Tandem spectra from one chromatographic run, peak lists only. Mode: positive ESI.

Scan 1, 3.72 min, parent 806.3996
33-100%: 245.1109 / 185.1625 / 213.1570 / 489.2302
8-33%: 199.1414 / 171.1472 / 86.0950 / 110.0694 / 806.4006 / 660.3747 / 120.0784 / 217.1312 / 129.0999 / 247.1418

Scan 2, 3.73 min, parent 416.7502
33-100%: 120.0782 / 159.0891 / 86.0949 / 271.1729 / 129.0994 / 177.0992 / 171.1099 / 157.0945
8-33%: 258.1563 / 170.0569 / 287.1455 / 187.0838 / 130.0625 / 143.1152

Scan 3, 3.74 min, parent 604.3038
33-100%: 110.0691 / 136.0730 / 182.0785 / 165.0515 / 237.1312
8-33%: 269.1096 / 185.1619 / 171.1469 / 86.0947 / 166.0577 / 129.1002 / 225.0952 / 213.1564 / 183.1463

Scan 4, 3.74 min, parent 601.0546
33-100%: 110.0693 / 136.0728 / 182.0788 / 129.1002 / 86.0947 / 165.0520
8-33%: 185.1615 / 269.1102 / 237.1297 / 166.0570 / 213.1560 / 171.1462 / 225.0949 / 120.0790

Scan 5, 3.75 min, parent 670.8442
33-100%: 136.0737 / 201.1197 / 129.0998 / 217.1295 / 86.0945 / 120.0782 / 110.0691 / 245.1250 / 302.1459 / 173.1254 / 185.1249 / 634.3243
8-33%: 235.1405 / 300.1889

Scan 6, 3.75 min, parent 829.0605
33-100%: 442.2241
8-33%: 345.1720 / 443.2260 / 323.1668 / 226.1153 / 395.2226 / 120.0784 / 526.2620 / 296.1567 / 278.1457
0-8%: 195.1102 / 428.2088 / 580.7479 / 685.8174

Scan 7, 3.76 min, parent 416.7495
33-100%: 120.0780 / 86.0946 / 129.0997 / 271.1717 / 177.0988
8-33%: 157.0944 / 171.1095 / 159.0885 / 287.1451 / 143.1152 / 205.0936 / 344.1673 / 379.2042 / 115.0842

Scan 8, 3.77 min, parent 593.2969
33-100%: 120.0782
8-33%: 207.1089 / 166.0831 / 217.1290 / 121.0816 / 245.1240 / 129.0993 / 86.0945 / 235.1044
0-8%: 412.1876 / 216.0936 / 301.1567 / 101.0684 / 162.0888

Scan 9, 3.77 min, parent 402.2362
33-100%: 120.0785 / 110.0693 / 365.1865 / 217.1295 / 130.0469 / 116.0681 / 70.0638
8-33%: 233.1314 / 136.0739 / 233.1604 / 342.1760 / 245.1234 / 147.0721 / 347.1791

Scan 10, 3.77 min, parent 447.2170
33-100%: 202.0825 / 120.0779 / 129.0999
8-33%: 86.0941 / 136.0733 / 159.0888 / 160.0729 / 110.0676 / 219.1088 / 84.0795 / 274.1141 / 183.1470 / 334.1355 / 70.0636

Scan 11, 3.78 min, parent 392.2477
33-100%: 120.0783
8-33%: 233.1610 / 86.0947 / 121.0815
0-8%: 245.1823 / 234.1640

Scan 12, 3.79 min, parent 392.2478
33-100%: 120.0780
8-33%: 233.1607 / 86.0945 / 121.0812
0-8%: 245.1814

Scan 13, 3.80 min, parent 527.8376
33-100%: 129.0993 / 233.1452 / 199.1762 / 86.0946 / 132.0989
8-33%: 169.1304 / 400.2478 / 187.1410 / 84.0787 / 468.3448 / 120.0783 / 227.1711 / 382.2378 / 70.0634

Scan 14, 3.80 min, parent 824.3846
33-100%: 428.2062 / 442.2220
8-33%: 331.1554 / 429.2086 / 395.2230 / 323.1656 / 226.1143 / 120.0776 / 526.2602 / 296.1553 / 195.1087 / 345.1703 / 686.3149 / 685.8124

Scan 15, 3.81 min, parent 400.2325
33-100%: 120.0777 / 130.0466 / 217.1290 / 195.1097 / 342.1750 / 171.1457
8-33%: 245.1225 / 147.0744 / 72.0800 / 110.0683 / 365.1873 / 70.0641 / 136.0726 / 126.0525

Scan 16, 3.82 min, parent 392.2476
33-100%: 120.0778
8-33%: 86.0947 / 233.1607 / 121.0810
0-8%: 245.1798

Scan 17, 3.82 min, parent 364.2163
33-100%: 120.0779
8-33%: 191.1143 / 146.1145
0-8%: 121.0811 / 86.0947

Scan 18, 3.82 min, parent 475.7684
33-100%: 120.0780
8-33%: 129.0993 / 86.0942 / 173.1250 / 207.1098 / 84.0790 / 191.1144 / 110.0675 / 104.0509 / 121.0825
0-8%: 217.0925 / 179.0446 / 235.1029 / 183.1468

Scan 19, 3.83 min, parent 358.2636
33-100%: 86.0945 / 185.1609 / 146.1142
8-33%: 245.1816 / 72.0791 / 213.1555 / 186.1644
0-8%: 147.1150 / 87.0984 / 120.0777

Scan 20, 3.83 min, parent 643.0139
33-100%: 136.0724 / 129.0993 / 187.1398 / 215.1353 / 120.0782 / 86.0943 / 110.0688
8-33%: 267.1123 / 185.1615 / 378.1969 / 249.1546 / 219.1078 / 155.0786 / 200.1353

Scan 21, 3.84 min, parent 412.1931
33-100%: 120.0785
8-33%: 159.0889 / 361.1928 / 344.1668 / 121.0814 / 103.0520
0-8%: 130.0628 / 157.0583 / 175.1164 / 132.0786 / 270.1203 / 326.1572 / 170.0573 / 188.0681

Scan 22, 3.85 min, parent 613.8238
33-100%: 201.1202 / 173.1257 / 520.2809 / 156.0742 / 129.1001 / 300.1882 / 136.0738 / 337.2192 / 120.0786
8-33%: 217.1309 / 521.2850 / 365.2156 / 183.1465 / 366.2085

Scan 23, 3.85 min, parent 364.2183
33-100%: 120.0784 / 146.1149
8-33%: 191.1154 / 121.0816
0-8%: 86.0948 / 217.1510

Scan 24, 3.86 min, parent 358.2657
33-100%: 86.0950 / 146.1148 / 185.1632
8-33%: 259.1993 / 213.1546 / 130.0618 / 72.0791 / 199.1768 / 120.0765 / 147.1191 / 244.1025
0-8%: 186.1628 / 70.0635 / 87.0999

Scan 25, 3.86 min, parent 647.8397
33-100%: 185.1618 / 120.0784 / 110.0694 / 129.1000 / 86.0951 / 187.1415 / 213.1569 / 415.2282 / 183.1467
8-33%: 211.1407 / 296.1318 / 215.1361 / 279.1666 / 209.0979

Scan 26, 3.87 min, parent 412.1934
33-100%: 120.0787
8-33%: 158.0975 / 159.0890 / 203.1173 / 361.1937 / 177.0525 / 180.0992 / 130.0629 / 344.1676 / 147.0410
0-8%: 145.0259 / 121.0808 / 157.0583 / 104.0510

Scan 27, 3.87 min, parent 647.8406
33-100%: 183.1462 / 120.0785 / 415.2292 / 185.1622 / 110.0692 / 129.0993 / 211.1416 / 86.0949 / 205.0952 / 187.1420 / 213.1568
8-33%: 318.1776 / 159.0882 / 416.2325

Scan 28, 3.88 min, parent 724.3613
33-100%: 233.1468 / 326.1677 / 169.1311 / 197.1267 / 120.0788
8-33%: 542.7452 / 86.0955 / 129.1002 / 215.1362 / 475.2132 / 346.1735 / 327.1682 / 543.2461 / 570.2842

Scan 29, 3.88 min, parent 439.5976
33-100%: 120.0786 / 129.1002
8-33%: 110.0701 / 84.0788 / 136.0744 / 159.0882 / 86.0945 / 166.0827 / 213.1581 / 130.0613 / 185.1605 / 253.1646 / 229.0970 / 228.1329

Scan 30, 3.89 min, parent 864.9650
33-100%: 213.1570 / 185.1625 / 312.2245
8-33%: 850.4205 / 226.1524 / 864.9638 / 669.3760 / 457.2233 / 425.3079 / 851.4261 / 214.1602 / 129.1002 / 313.2280 / 294.1414

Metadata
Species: Mus musculus
Mass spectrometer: impact
This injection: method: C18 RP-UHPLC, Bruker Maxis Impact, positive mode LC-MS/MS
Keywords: GNPS, Metabolomics, mus musculus
Repository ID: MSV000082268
